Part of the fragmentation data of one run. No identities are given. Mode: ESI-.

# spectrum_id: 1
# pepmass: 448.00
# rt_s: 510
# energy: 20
#Peak m/z	RelativeIntensity
303.98	10
323.98	29
343.95	20
344.73	15
347.96	9
349.87	10
359.94	22
367.98	18
383.95	18
387.90	13
404.94	9
407.91	19
427.94	35
447.92	100
$$$$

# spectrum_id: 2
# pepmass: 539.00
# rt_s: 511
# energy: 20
#Peak m/z	RelativeIntensity
330.96	26
334.98	17
354.97	24
374.94	24
392.99	19
394.98	33
414.91	24
418.90	24
434.92	23
458.90	26
478.87	36
498.87	22
518.89	43
538.92	100
$$$$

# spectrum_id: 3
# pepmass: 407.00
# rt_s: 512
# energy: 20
#Peak m/z	RelativeIntensity
282.95	11
299.11	10
300.98	10
303.04	20
306.97	14
318.98	20
322.96	9
327.00	15
346.96	34
358.93	12
366.92	44
386.92	41
406.93	100
407.37	10
$$$$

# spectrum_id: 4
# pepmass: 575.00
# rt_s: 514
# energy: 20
#Peak m/z	RelativeIntensity
316.94	20
325.02	21
326.92	20
344.96	22
370.94	43
391.05	39
410.91	47
430.91	25
474.88	44
494.91	50
514.91	48
534.92	49
554.88	33
574.89	100
$$$$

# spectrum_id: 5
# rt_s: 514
#Peak m/z	RelativeIntensity
406.82	38
422.75	31
447.53	100
471.00	31
578.20	15
674.50	15
$$$$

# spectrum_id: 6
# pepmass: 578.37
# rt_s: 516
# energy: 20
#Peak m/z	RelativeIntensity
260.98	60
280.99	64
301.04	57
316.95	57
324.97	61
376.97	68
394.91	70
434.87	65
478.91	58
517.94	62
518.90	100
537.90	60
538.89	59
558.88	91
$$$$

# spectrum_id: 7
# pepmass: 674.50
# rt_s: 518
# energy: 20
#Peak m/z	RelativeIntensity
328.95	34
356.94	31
384.95	44
387.10	40
406.90	59
430.87	61
450.87	42
470.91	56
473.19	34
506.92	35
574.87	32
594.89	43
614.84	56
654.82	100
$$$$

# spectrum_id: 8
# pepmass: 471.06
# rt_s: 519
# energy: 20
#Peak m/z	RelativeIntensity
305.01	14
306.96	25
326.98	28
342.96	10
344.98	13
346.96	18
362.96	12
364.97	11
370.94	20
390.98	31
410.90	30
430.90	47
450.91	40
470.94	100
$$$$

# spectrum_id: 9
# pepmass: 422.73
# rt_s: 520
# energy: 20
#Peak m/z	RelativeIntensity
278.98	25
299.00	49
316.99	14
318.96	19
322.97	18
334.98	10
339.03	13
342.95	26
354.90	12
358.98	12
362.94	34
382.92	44
402.89	41
422.90	100
$$$$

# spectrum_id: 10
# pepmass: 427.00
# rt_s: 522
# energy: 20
#Peak m/z	RelativeIntensity
261.00	6
263.01	6
302.99	11
306.95	6
322.99	12
327.01	16
338.94	6
342.95	7
346.94	14
359.03	14
366.95	18
386.93	19
406.92	30
426.93	100
$$$$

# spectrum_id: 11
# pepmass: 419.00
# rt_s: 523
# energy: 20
#Peak m/z	RelativeIntensity
113.07	9
172.12	20
200.11	13
255.00	8
298.96	13
315.05	13
317.00	10
318.95	12
335.01	12
339.03	17
358.94	32
378.95	37
398.94	41
418.93	100
$$$$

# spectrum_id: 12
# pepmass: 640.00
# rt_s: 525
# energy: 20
#Peak m/z	RelativeIntensity
316.97	18
318.91	26
322.98	32
342.92	32
350.10	47
380.99	39
387.97	18
439.87	47
450.81	21
453.90	21
495.90	32
519.83	34
619.85	71
639.88	100
$$$$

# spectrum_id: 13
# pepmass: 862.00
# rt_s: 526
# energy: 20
#Peak m/z	RelativeIntensity
326.04	71
338.99	74
381.98	71
420.90	65
423.99	48
448.86	71
486.05	58
531.84	77
635.84	100
741.82	77
761.75	68
821.83	77
841.84	84
861.81	74
$$$$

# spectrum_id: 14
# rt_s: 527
#Peak m/z	RelativeIntensity
418.71	100
652.00	100
$$$$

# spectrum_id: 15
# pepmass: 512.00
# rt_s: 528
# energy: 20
#Peak m/z	RelativeIntensity
254.96	14
306.05	11
338.08	12
339.18	45
352.01	13
367.94	13
383.96	14
411.95	12
431.91	20
451.94	18
452.91	12
471.90	25
491.94	39
511.89	100
$$$$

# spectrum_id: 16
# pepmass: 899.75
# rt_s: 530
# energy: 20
#Peak m/z	RelativeIntensity
380.00	50
408.11	62
413.98	50
417.94	50
424.86	67
510.98	62
515.80	50
525.90	50
529.89	88
538.82	62
549.94	50
573.77	58
582.18	50
899.77	100
$$$$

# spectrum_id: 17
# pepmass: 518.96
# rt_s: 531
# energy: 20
#Peak m/z	RelativeIntensity
304.94	21
308.99	20
314.96	23
328.94	23
330.95	20
354.92	40
374.93	35
418.92	24
438.89	48
458.93	33
473.19	19
478.87	38
498.92	47
518.92	100
$$$$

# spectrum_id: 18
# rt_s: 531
#Peak m/z	RelativeIntensity
407.40	32
428.50	11
448.36	26
489.15	100
588.29	16
$$$$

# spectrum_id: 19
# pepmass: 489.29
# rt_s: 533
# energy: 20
#Peak m/z	RelativeIntensity
359.12	100
359.68	4
427.13	69
427.70	3
443.12	4
$$$$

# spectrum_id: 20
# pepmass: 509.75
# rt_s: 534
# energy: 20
#Peak m/z	RelativeIntensity
232.99	26
306.02	15
321.97	16
326.00	14
346.01	13
386.00	13
389.96	17
409.90	23
429.93	15
449.94	25
469.91	25
489.96	31
509.39	33
509.89	100
$$$$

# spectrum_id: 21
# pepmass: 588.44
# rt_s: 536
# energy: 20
#Peak m/z	RelativeIntensity
330.99	70
344.99	65
380.93	50
382.96	50
403.93	49
404.95	72
420.95	52
424.94	49
444.86	52
508.90	59
528.89	69
548.86	55
567.91	54
568.89	100
$$$$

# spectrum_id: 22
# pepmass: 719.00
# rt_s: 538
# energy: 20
#Peak m/z	RelativeIntensity
430.94	35
450.95	24
454.97	33
530.95	25
534.89	48
554.86	44
558.89	25
578.89	28
598.89	33
638.88	35
658.88	48
678.88	28
698.87	66
718.88	100
$$$$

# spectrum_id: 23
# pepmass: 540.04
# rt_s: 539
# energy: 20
#Peak m/z	RelativeIntensity
263.00	12
321.04	11
325.14	19
369.97	14
395.98	13
415.90	12
419.89	9
439.94	15
447.90	14
459.87	12
479.88	36
499.90	24
519.95	34
539.94	100
$$$$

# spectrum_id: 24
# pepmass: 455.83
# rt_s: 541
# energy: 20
#Peak m/z	RelativeIntensity
199.04	14
282.97	9
311.97	28
320.08	11
331.99	18
352.01	15
353.90	10
355.98	16
367.94	13
375.95	26
395.91	34
415.95	32
435.94	44
455.94	100
$$$$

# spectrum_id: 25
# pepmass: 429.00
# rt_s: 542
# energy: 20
#Peak m/z	RelativeIntensity
264.98	9
303.16	11
305.00	28
308.91	10
328.99	15
336.83	9
340.96	9
344.96	18
348.99	10
368.94	42
388.94	35
408.93	37
410.93	13
428.92	100
$$$$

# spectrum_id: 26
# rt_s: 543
#Peak m/z	RelativeIntensity
427.33	100
656.71	15
$$$$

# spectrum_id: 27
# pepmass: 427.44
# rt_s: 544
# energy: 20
#Peak m/z	RelativeIntensity
170.98	12
299.08	20
302.97	17
319.01	18
326.98	15
342.93	11
346.93	39
366.94	20
381.25	12
386.95	29
387.98	11
406.90	15
407.89	17
427.08	100
$$$$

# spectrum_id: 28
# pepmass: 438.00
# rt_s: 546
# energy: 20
#Peak m/z	RelativeIntensity
265.14	33
317.96	18
331.95	17
333.96	15
337.97	15
353.91	16
357.95	28
377.96	44
381.16	20
382.23	63
397.93	48
417.92	53
437.94	100
438.21	64
$$$$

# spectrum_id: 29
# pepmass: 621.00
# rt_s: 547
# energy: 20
#Peak m/z	RelativeIntensity
302.94	14
332.92	19
404.93	14
426.84	18
436.90	17
454.90	14
456.89	18
500.89	14
540.90	32
560.85	17
580.90	30
600.91	15
602.95	18
620.86	100
$$$$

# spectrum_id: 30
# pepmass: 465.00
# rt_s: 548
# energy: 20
#Peak m/z	RelativeIntensity
300.93	32
318.97	12
321.01	31
340.96	29
344.95	11
360.96	21
365.00	17
379.01	12
384.96	29
400.90	9
404.92	23
424.90	42
444.94	30
464.91	100
$$$$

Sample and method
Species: Mus musculus
MS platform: ABI Sciex 5500 QTrap
Study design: Lipidomics of mouse embryonic lenses at E18.5 comparing Gpx4 knockout with wild type to test how GPX4 loss affects phospholipids and oxidized phospholipids. Four pooled lens samples per genotype were each acquired with three scan types.
Sample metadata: genotype: wild type; time: embryonic day 18.5; material: embryonic eye lens; method: precursor scan 283, negative mode, C18; chromatography: Reversed phase; Thermo Accucore C18 (100 x 4.6mm, 2um)
Project: Deficiency in glutathione peroxidase 4 (GPX4) results in abnormal lens development and newborn cataract
Accession: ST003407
